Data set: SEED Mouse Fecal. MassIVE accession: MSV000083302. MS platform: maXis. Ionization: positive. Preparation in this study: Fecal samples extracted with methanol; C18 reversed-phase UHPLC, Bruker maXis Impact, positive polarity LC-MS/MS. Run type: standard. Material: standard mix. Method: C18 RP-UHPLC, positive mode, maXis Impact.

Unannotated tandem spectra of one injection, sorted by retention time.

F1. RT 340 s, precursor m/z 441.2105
123.0423 17
123.0804 19
268.0968 14
298.0757 17
316.0851 22
334.0945 28
370.0573 15
398.0922 100
399.0907 18
416.1021 66

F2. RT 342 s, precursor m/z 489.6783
268.0978 46
269.1010 9
305.0805 10
314.0867 32
319.0969 27
328.1025 54
333.1128 55
342.1170 100
343.1208 11
388.1093 9

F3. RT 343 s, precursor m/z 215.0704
84.9585 22
121.0983 21
123.0811 44
137.0964 28
184.1120 63
212.1082 100
213.1079 25

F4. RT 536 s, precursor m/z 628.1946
123.0416 18
223.0635 56
225.0435 20
266.9989 23
281.0510 26
285.0095 30
299.0628 40
355.0702 100
356.0714 40
371.0997 23

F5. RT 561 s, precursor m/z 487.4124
123.0410 13
123.0801 6
181.0814 6
193.0839 6
195.1003 6
197.0787 7
209.0781 8
283.1140 5
485.3964 12
487.4117 100

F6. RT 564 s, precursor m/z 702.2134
123.0418 23
223.0631 49
281.0521 24
285.0093 19
299.0615 35
355.0708 100
356.0704 32
359.0298 27
371.1027 22
429.0917 21

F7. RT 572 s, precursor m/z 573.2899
123.0419 56
137.0576 40
179.0688 28
181.0840 43
195.0980 29
197.0787 58
255.1213 58
329.1569 55
571.4195 30
571.4703 100

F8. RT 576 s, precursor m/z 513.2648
123.0416 100
137.0566 45
181.0831 54
193.0833 47
195.0972 35
197.0778 48
209.0796 42
237.1101 40
256.2647 37
267.1220 38

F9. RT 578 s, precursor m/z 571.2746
123.0419 100
137.0574 36
181.0838 47
195.0990 32
197.0802 36
209.0797 34
237.1081 26
311.1452 27
329.1540 41
571.2734 26

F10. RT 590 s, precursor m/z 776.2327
223.0631 29
281.0507 21
285.0090 20
299.0624 41
355.0702 100
356.0705 42
357.0665 21
359.0286 30
371.1023 34
429.0895 21

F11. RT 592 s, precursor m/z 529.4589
123.0420 9
137.0571 7
181.0841 5
193.0852 4
197.0790 5
209.0776 5
211.0943 4
255.1222 5
527.4431 10
529.4585 100

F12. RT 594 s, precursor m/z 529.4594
123.0416 17
137.0574 8
181.0845 7
195.0993 8
197.0786 12
209.0796 7
223.0936 5
237.1088 7
527.4431 13
529.4584 100

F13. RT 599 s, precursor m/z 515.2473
123.0416 100
137.0575 39
181.0834 45
193.0850 25
195.0992 30
197.0791 28
209.0799 24
237.1104 25
255.1207 39
256.2635 22

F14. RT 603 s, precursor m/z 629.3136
123.0419 100
137.0577 47
181.0832 66
195.1007 33
197.0791 53
255.1183 45
325.1654 33
329.1586 70
571.5033 39
627.5289 60

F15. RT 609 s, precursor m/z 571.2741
123.0416 100
137.0567 47
181.0847 50
195.0994 49
197.0791 38
209.0788 34
255.1211 39
295.1515 33
329.1575 36
568.5635 30

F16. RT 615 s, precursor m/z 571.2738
123.0413 91
137.0573 52
181.0840 37
193.0836 29
197.0784 34
209.0786 40
253.1039 29
255.1206 43
568.5667 40
569.4897 100

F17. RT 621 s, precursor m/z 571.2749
123.0417 100
137.0573 61
181.0823 55
197.0780 44
209.0789 37
237.1095 60
255.1200 40
284.2933 40
329.1581 43
569.4896 50

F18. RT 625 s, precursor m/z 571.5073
123.0417 17
137.0576 11
181.0835 12
195.0992 7
197.0777 7
237.1083 7
255.1206 8
329.1586 7
569.4875 11
571.5062 100

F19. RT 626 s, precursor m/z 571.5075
123.0416 19
137.0576 10
181.0844 13
195.1002 10
197.0785 10
209.0778 7
255.1205 8
329.1572 11
569.4921 20
571.5070 100

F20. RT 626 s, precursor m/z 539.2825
123.0407 100
137.0573 36
179.0669 40
181.0838 67
195.0988 46
223.0948 33
237.1096 58
295.1534 49
537.3424 55
539.2798 40

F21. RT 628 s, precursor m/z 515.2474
123.0421 100
137.0571 33
181.0827 62
183.0616 30
195.0999 49
197.0784 33
209.0791 43
211.0946 29
255.1204 52
311.1490 25

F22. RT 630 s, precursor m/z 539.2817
123.0410 100
137.0576 45
181.0841 63
195.1000 45
197.0784 38
209.0812 42
237.1093 60
295.1526 48
537.3010 39
537.3359 54

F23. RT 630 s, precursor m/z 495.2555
123.0415 100
179.0679 26
181.0830 35
193.0829 40
209.0783 27
237.1105 27
251.1247 25
307.1501 25
493.2369 32
493.3105 46

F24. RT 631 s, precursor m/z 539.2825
123.0411 100
137.0571 41
181.0838 70
193.0830 55
209.0767 54
235.1296 39
237.1089 77
251.1255 43
295.1492 40
537.3368 38

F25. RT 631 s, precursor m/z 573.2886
123.0418 30
137.0575 12
181.0840 18
195.1002 13
197.0791 17
209.0791 12
237.1072 11
255.1211 11
329.1572 19
571.5055 100

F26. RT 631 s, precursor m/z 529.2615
123.0417 100
137.0562 34
181.0853 51
195.1004 31
197.0781 37
209.0790 44
237.1102 31
255.1194 32
267.1197 32
527.3942 34

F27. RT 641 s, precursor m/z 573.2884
123.0417 100
137.0580 46
181.0840 75
197.0802 57
237.1094 46
255.1190 65
311.1487 39
313.1638 44
329.1573 88
571.5034 94

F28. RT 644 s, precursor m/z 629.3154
123.0420 100
137.0574 66
181.0828 73
195.0989 49
197.0783 48
237.1110 62
255.1206 66
325.1643 48
329.1573 90
627.5344 50

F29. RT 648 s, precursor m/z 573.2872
123.0416 100
137.0567 35
181.0827 58
195.0996 37
197.0785 64
237.1091 36
255.1211 41
329.1569 76
571.5052 80
573.2917 38

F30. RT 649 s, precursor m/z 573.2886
123.0422 100
137.0565 55
181.0843 49
197.0788 61
221.1133 30
237.1102 41
255.1207 40
267.1197 30
329.1576 39
571.5074 74

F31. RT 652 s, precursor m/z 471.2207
123.0409 100
181.0850 49
193.0835 36
197.0784 45
209.0782 66
221.1137 31
223.0925 44
251.1253 29
255.1186 43
267.1188 35

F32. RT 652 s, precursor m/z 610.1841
149.0451 18
221.0846 31
239.0954 35
266.9997 21
281.0512 25
285.0102 36
299.0622 37
355.0699 100
356.0712 36
357.0679 23

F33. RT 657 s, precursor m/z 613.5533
123.0420 15
137.0571 6
181.0829 10
183.0634 5
193.0828 5
209.0784 6
237.1093 6
255.1201 7
329.1566 6
613.5524 100

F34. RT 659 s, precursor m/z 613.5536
123.0418 15
137.0583 10
181.0845 14
195.1000 11
237.1097 9
255.1197 10
295.1521 10
311.1484 9
329.1583 13
613.5522 100

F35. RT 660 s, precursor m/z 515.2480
123.0419 100
137.0571 44
181.0838 47
195.0995 33
197.0790 51
209.0783 40
211.0953 37
255.1209 59
267.1212 33
283.2639 32

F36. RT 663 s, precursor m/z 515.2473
123.0416 100
137.0571 42
181.0836 63
195.0983 36
197.0791 44
209.0775 27
237.1098 36
253.1026 28
255.1189 44
267.1206 27

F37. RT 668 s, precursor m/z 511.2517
123.0414 100
137.0571 44
181.0826 51
193.0837 42
195.0996 30
209.0786 34
237.1106 32
251.1266 31
256.2641 27
283.2629 28

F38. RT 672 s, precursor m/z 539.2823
123.0414 100
137.0578 31
181.0828 42
193.0844 35
195.0988 32
209.0778 35
235.1311 37
237.1094 30
251.1240 30
295.1491 33

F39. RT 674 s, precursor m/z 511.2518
121.0625 39
123.0415 100
137.0566 43
181.0822 68
193.0830 48
209.0796 51
223.0939 43
237.1092 43
267.1193 39
509.2600 44

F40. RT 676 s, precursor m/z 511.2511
121.0628 32
123.0413 100
181.0833 39
193.0833 40
209.0777 45
221.1151 25
255.1185 29
267.1202 27
295.1515 28
509.2505 25

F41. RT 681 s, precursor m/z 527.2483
123.0415 100
137.0574 47
179.0667 25
181.0832 54
195.0975 37
197.0786 33
209.0769 49
223.0944 30
237.1102 34
267.1195 28

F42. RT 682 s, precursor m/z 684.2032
221.0846 49
225.0441 43
239.0943 63
341.0182 81
355.0697 86
356.0690 34
359.0287 97
360.0299 37
429.0883 100
430.0897 37

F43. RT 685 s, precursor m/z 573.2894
123.0414 100
137.0577 51
181.0840 74
197.0783 50
209.0786 39
237.1095 38
255.1200 62
313.1624 41
329.1567 91
571.5040 53

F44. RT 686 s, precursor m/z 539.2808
123.0413 100
137.0577 30
181.0832 54
195.0986 29
197.0788 30
221.1143 36
237.1100 33
251.1252 33
293.1368 32
295.1530 34

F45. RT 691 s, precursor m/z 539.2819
123.0416 22
137.0573 11
181.0830 12
237.1107 15
251.1260 9
281.2958 19
282.2793 100
283.2826 19
299.3051 22
539.2845 9

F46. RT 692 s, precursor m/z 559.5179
123.0417 15
137.0577 10
181.0829 14
197.0795 9
209.0783 9
237.1100 8
253.1049 7
255.1208 9
557.4855 9
559.5162 100

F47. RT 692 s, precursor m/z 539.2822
123.0419 37
181.0833 33
193.0849 19
195.0984 20
237.1092 24
282.2795 100
283.2828 21
295.1502 23
299.3070 23
537.2564 19

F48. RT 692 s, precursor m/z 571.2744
123.0421 100
137.0574 49
181.0832 67
195.0998 45
197.0776 55
209.0802 63
237.1105 43
251.1265 40
255.1189 62
329.1571 56

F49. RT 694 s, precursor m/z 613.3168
123.0409 100
137.0572 43
181.0843 55
195.0990 38
237.1102 44
255.1197 46
267.1229 36
313.1609 48
329.1567 70
613.3193 36

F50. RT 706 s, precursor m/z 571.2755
123.0415 100
137.0572 51
181.0843 82
195.0984 58
197.0786 71
209.0783 40
255.1211 52
295.1496 36
325.1617 41
329.1568 64

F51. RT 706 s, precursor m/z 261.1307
121.0649 4
123.0840 5
259.1148 5
261.1309 100

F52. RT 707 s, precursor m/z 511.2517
123.0411 100
137.0568 45
181.0847 61
193.0839 42
195.0995 42
209.0798 33
223.0938 38
237.1082 28
267.1204 30
283.2628 35

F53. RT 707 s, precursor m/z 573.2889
123.0422 96
137.0571 55
181.0835 70
195.0981 57
197.0787 60
209.0759 38
237.1117 41
255.1201 78
329.1556 100
571.3051 37

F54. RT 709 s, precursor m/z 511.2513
123.0417 100
137.0568 52
181.0836 38
193.0832 37
195.0990 38
209.0787 46
237.1104 35
251.1260 35
256.2644 31
267.1198 29

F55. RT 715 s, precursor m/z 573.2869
123.0414 100
137.0578 68
181.0835 82
195.1002 50
197.0792 51
237.1094 57
251.1233 40
255.1196 63
329.1564 82
571.5053 47

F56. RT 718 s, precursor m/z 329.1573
123.0412 61
125.0213 19
137.0592 16
165.0522 19
181.0840 30
183.0625 100
197.0796 40
255.1192 73
327.1736 17
329.1573 48

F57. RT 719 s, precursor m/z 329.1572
95.0467 14
123.0414 41
125.0197 14
137.0567 16
165.0522 19
181.0825 28
183.0621 65
197.0786 37
255.1202 100
329.1584 23

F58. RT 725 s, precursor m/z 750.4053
123.0420 5
181.0836 4
255.1204 4
329.1595 4
403.1930 4
709.3807 100
710.3835 52
711.3798 57
712.3840 20
713.3879 4

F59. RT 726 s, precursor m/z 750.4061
123.0414 5
197.0789 5
209.0783 3
211.0953 3
255.1191 4
329.1575 3
709.3795 100
710.3842 43
711.3806 49
712.3839 19

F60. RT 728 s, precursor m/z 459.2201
123.0415 100
137.0579 47
179.0681 30
181.0833 45
183.0620 46
197.0789 42
253.1034 29
255.1191 59
269.1330 29
329.1561 30

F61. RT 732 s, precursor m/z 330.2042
124.0862 100
125.0709 13
148.0860 30
165.1131 83
166.0970 25
166.1153 14
207.1248 37
218.8669 15
230.1394 16
258.8618 14
